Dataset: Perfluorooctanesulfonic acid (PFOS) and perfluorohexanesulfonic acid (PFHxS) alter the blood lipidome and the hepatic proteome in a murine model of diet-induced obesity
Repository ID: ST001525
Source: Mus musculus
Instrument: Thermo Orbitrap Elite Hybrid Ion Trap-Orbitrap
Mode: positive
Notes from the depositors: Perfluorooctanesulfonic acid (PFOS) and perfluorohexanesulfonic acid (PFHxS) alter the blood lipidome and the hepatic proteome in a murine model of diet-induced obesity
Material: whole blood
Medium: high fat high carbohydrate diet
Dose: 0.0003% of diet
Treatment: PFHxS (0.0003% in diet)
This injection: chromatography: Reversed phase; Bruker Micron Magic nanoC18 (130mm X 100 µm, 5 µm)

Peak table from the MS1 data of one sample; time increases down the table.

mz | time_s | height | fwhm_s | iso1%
508.084 | 2604 | 3.6e3 | 19 | -
701.478 | 2604 | 3.5e3 | 36 | -
361.031 | 2604 | 3.3e3 | 52 | -
657.452 | 2604 | 3.2e3 | 14 | -
460.987 | 2604 | 3.0e3 | 60 | -
355.550 | 2604 | 2.9e3 | 43 | -
745.506 | 2604 | 2.9e3 | 16 | -
593.596 | 2604 | 2.8e3 | 44 | -
428.492 | 2604 | 2.8e3 | 52 | -
458.971 | 2604 | 2.6e3 | 75 | -
519.102 | 2604 | 2.5e3 | 51 | -
429.740 | 2604 | 2.4e3 | 63 | -
429.727 | 2604 | 2.3e3 | 43 | -
778.229 | 2604 | 2.3e3 | 15 | -
675.379 | 2604 | 2.3e3 | 31 | -
492.035 | 2604 | 2.2e3 | 76 | -
354.819 | 2604 | 2.2e3 | 31 | -
567.049 | 2604 | 2.2e3 | 40 | -
429.754 | 2604 | 2.1e3 | 67 | -
1003.282 | 2604 | 2.0e3 | 22 | -
762.590 | 2604 | 1.9e3 | 70 | -
536.165 | 2604 | 1.9e3 | 43 | -
355.630 | 2604 | 1.7e3 | 32 | -
1173.254 | 2604 | 1.6e3 | 27 | -
354.337 | 2608 | 3.4e3 | 51 | -
354.346 | 2608 | 2.3e3 | 64 | -
623.076 | 2608 | 1.7e3 | 36 | -
428.578 | 2608 | 1.6e3 | 39 | -
603.155 | 2614 | 4.5e3 | 60 | -
453.219 | 2614 | 3.5e3 | 13 | -
354.672 | 2617 | 3.5e3 | 9 | -
428.522 | 2617 | 2.7e3 | 27 | -
429.616 | 2617 | 2.6e3 | 23 | -
429.586 | 2617 | 2.6e3 | 49 | -
355.466 | 2617 | 2.5e3 | 20 | -
453.140 | 2624 | 1.2e4 | 14 | -
857.183 | 2624 | 2.6e3 | 45 | -
354.693 | 2624 | 2.3e3 | 51 | -
354.770 | 2624 | 2.3e3 | 56 | -
354.632 | 2624 | 2.3e3 | 56 | -
